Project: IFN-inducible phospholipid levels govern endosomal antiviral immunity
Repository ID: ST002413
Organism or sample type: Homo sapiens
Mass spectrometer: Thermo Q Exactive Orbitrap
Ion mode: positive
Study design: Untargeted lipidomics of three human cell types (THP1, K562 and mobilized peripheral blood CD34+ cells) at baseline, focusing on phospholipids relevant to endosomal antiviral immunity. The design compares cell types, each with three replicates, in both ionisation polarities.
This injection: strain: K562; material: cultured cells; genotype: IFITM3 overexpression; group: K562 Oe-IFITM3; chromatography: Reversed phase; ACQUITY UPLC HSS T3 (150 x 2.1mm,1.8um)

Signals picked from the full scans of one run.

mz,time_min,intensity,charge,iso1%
169.1775,6.17,8.1e3,-,-
181.1224,6.17,7.2e3,-,-
183.1942,6.17,6.6e3,-,-
201.9756,6.17,6.6e3,-,-
263.2370,6.17,6.4e3,-,-
129.1105,6.17,5.7e3,-,-
591.3881,6.17,1.2e4,-,-
295.2268,6.17,8.7e3,-,-
249.2430,6.17,7.9e3,-,-
520.3330,6.17,7.1e3,-,-
426.3430,6.17,6.0e3,-,-
167.0340,6.20,7.1e3,-,-
227.1643,6.20,6.8e3,-,-
141.1331,6.20,1.4e4,-,-
433.3321,6.20,7.6e3,-,-
139.0867,6.20,7.4e3,-,-
238.2278,6.20,6.7e3,-,-
192.1748,6.20,5.6e3,-,-
608.3903,6.23,7.3e3,-,-
150.0267,6.23,6.6e3,-,-
372.3194,6.23,6.1e3,-,-
211.1331,6.23,6.0e3,-,-
136.0216,6.24,5.8e3,-,-
380.3371,6.26,6.4e4,1,21
363.3105,6.26,4.9e4,-,-
385.2923,6.26,2.3e4,-,-
477.3600,6.26,1.5e4,-,-
450.4154,6.26,8.6e3,-,-
421.3636,6.27,5.1e4,-,-
441.3205,6.27,2.1e4,-,-
285.2254,6.27,7.6e3,-,-
202.1590,6.27,6.2e3,-,-
476.3582,6.29,2.1e4,-,-
547.3606,6.29,1.1e4,-,-
805.6071,6.29,9.8e3,-,-
204.9398,6.29,7.5e3,-,-
458.3225,6.29,7.5e3,-,-
132.1465,6.29,7.0e3,-,-
179.1755,6.29,6.1e3,-,-
148.1121,6.30,1.2e4,-,-
531.3870,6.30,1.1e4,-,-
551.3552,6.30,1.1e4,-,-
237.1374,6.30,7.2e3,-,-
239.9415,6.30,6.8e3,-,-
130.0865,6.30,5.7e3,-,-
197.1979,6.32,3.7e4,-,-
480.3085,6.32,2.3e4,-,-
197.1919,6.32,1.6e4,-,-
231.1858,6.32,8.7e3,-,-
230.1399,6.32,7.0e3,-,-
263.2372,6.33,7.3e3,-,-
210.1969,6.33,6.9e3,-,-
197.1940,6.35,1.6e4,-,-
544.3375,6.35,1.5e4,-,-
169.1338,6.35,1.1e4,-,-
341.3051,6.35,1.1e4,-,-
598.4523,6.35,7.8e3,-,-
185.1924,6.35,7.5e3,-,-
167.1067,6.35,6.0e3,-,-
142.9913,6.35,5.7e3,-,-
760.5780,6.36,5.0e4,1,34
155.1490,6.36,2.1e4,-,-
848.6306,6.36,1.7e4,-,-
198.1987,6.36,1.2e4,-,-
169.1775,6.36,8.8e3,-,-
450.2767,6.36,8.4e3,-,-
179.0478,6.36,7.6e3,-,-
348.3668,6.36,7.1e3,-,-
225.1086,6.36,7.0e3,-,-
163.1231,6.36,6.2e3,-,-
251.0468,6.38,3.3e4,-,-
377.3375,6.38,2.0e4,-,-
421.2249,6.38,9.5e3,-,-
392.2876,6.38,8.6e3,-,-
237.2215,6.38,5.8e3,-,-
319.2845,6.39,3.0e4,-,-
336.3111,6.39,1.7e4,-,-
267.2318,6.39,1.1e4,-,-
244.9325,6.39,1.1e4,-,-
369.4286,6.39,9.2e3,-,-
232.1447,6.39,7.6e3,-,-
213.1486,6.39,5.7e3,-,-
128.9537,6.41,4.3e4,-,-
487.3607,6.41,2.8e4,1,28
523.4319,6.41,1.8e4,-,-
503.3350,6.41,1.6e4,-,-
214.1803,6.41,8.6e3,-,-
716.5517,6.42,6.8e4,1,37
412.3899,6.42,4.6e4,1,26
485.1127,6.42,3.7e4,-,-
463.1306,6.42,2.9e4,-,-
804.6041,6.42,2.7e4,-,-
371.1013,6.42,2.3e4,-,-
446.2367,6.42,1.1e4,-,-
132.1465,6.42,9.4e3,-,-
218.1906,6.42,8.0e3,-,-
343.2955,6.42,7.6e3,-,-
336.3261,6.44,6.6e4,1,25
376.3186,6.44,1.6e4,-,-
235.2497,6.44,1.0e4,-,-
457.4360,6.44,9.1e3,-,-
185.1286,6.44,8.7e3,-,-
182.1653,6.44,7.6e3,-,-
421.2712,6.45,2.2e4,-,-
510.3557,6.45,1.9e4,-,-
197.2107,6.45,1.3e4,-,-
554.4264,6.45,1.1e4,-,-
227.2117,6.45,8.3e3,-,-
151.1232,6.45,8.0e3,-,-
263.2371,6.45,6.6e3,-,-
443.3344,6.47,7.0e4,1,23
392.3134,6.47,2.5e4,-,-
384.3584,6.47,1.2e4,-,-
505.3842,6.47,1.2e4,-,-
249.2666,6.47,8.1e3,-,-
238.2278,6.47,7.4e3,-,-
515.0077,6.47,7.3e3,-,-
185.1730,6.47,5.9e3,-,-
479.4057,6.48,5.2e4,1,30
480.3085,6.48,3.1e4,1,27
464.3585,6.48,1.3e4,-,-
421.3518,6.48,1.1e4,-,-
452.3216,6.48,1.1e4,-,-
363.9550,6.48,9.8e3,-,-
257.2670,6.48,9.2e3,-,-
168.1132,6.48,9.2e3,-,-
171.1128,6.48,8.0e3,-,-
466.4101,6.48,8.0e3,-,-
344.9846,6.48,6.7e3,-,-
402.3578,6.50,4.4e4,1,28
132.1331,6.50,2.7e4,-,-
141.1329,6.50,1.6e4,-,-
183.1775,6.50,6.9e3,-,-
172.1697,6.50,6.1e3,-,-
297.2791,6.50,5.7e3,-,-
508.4575,6.51,1.2e4,-,-
346.3316,6.51,1.2e4,-,-
164.9206,6.51,1.1e4,-,-
755.5307,6.51,1.1e4,-,-
275.2583,6.51,1.1e4,-,-
225.1849,6.51,7.6e3,-,-
139.0868,6.51,6.1e3,-,-
185.1924,6.51,6.1e3,-,-
459.3081,6.53,1.1e4,-,-
171.1766,6.53,9.0e3,-,-
332.8942,6.53,7.9e3,-,-
490.3739,6.53,7.7e3,-,-
254.2479,6.53,7.1e3,-,-
302.9741,6.53,6.8e3,-,-
500.3776,6.54,7.4e3,-,-
213.1851,6.54,7.2e3,-,-
352.3210,6.56,7.1e4,1,26
480.3458,6.56,4.7e4,1,29
235.2500,6.56,1.6e4,-,-
132.1217,6.56,7.0e3,-,-
282.9496,6.56,6.9e3,-,-
221.2112,6.56,6.2e3,-,-
374.3029,6.57,2.0e4,-,-
439.4258,6.57,1.7e4,-,-
482.3611,6.57,1.5e4,-,-
733.5187,6.57,1.3e4,2,118
197.2107,6.57,1.2e4,-,-
453.4415,6.57,9.6e3,-,-
285.2424,6.57,9.5e3,-,-
551.3550,6.57,8.0e3,-,-
155.1006,6.57,7.7e3,-,-
125.0711,6.57,7.3e3,-,-
167.1181,6.57,6.2e3,-,-
283.2633,6.59,2.5e4,-,-
436.3829,6.59,1.9e4,-,-
589.3271,6.59,1.3e4,-,-
141.0915,6.59,9.8e3,-,-
711.5049,6.60,2.1e4,2,68
684.3961,6.60,1.3e4,-,-
373.3508,6.60,1.3e4,-,-
397.2949,6.60,1.1e4,-,-
394.3528,6.62,9.4e4,1,23
510.3559,6.62,2.5e4,-,-
464.4311,6.62,1.3e4,-,-
198.1984,6.62,1.1e4,-,-
204.0524,6.62,7.0e3,-,-
399.3082,6.63,3.2e4,-,-
377.3263,6.63,2.8e4,-,-
259.0967,6.63,8.7e3,-,-
185.1923,6.63,7.8e3,-,-
185.1285,6.63,7.5e3,-,-
435.3793,6.65,8.2e4,-,-
372.3473,6.65,4.6e4,-,-
689.4923,6.65,2.2e4,2,51
432.3321,6.65,7.7e3,-,-
188.1434,6.65,7.7e3,-,-
136.0872,6.65,6.6e3,-,-
239.2006,6.66,1.1e4,-,-
628.9582,6.66,9.5e3,-,-
474.2682,6.66,8.9e3,-,-
605.4022,6.66,7.6e3,-,-
210.1969,6.66,6.7e3,-,-
592.4316,6.66,6.6e3,-,-
667.4785,6.68,2.5e4,2,75
183.1494,6.68,6.7e3,-,-
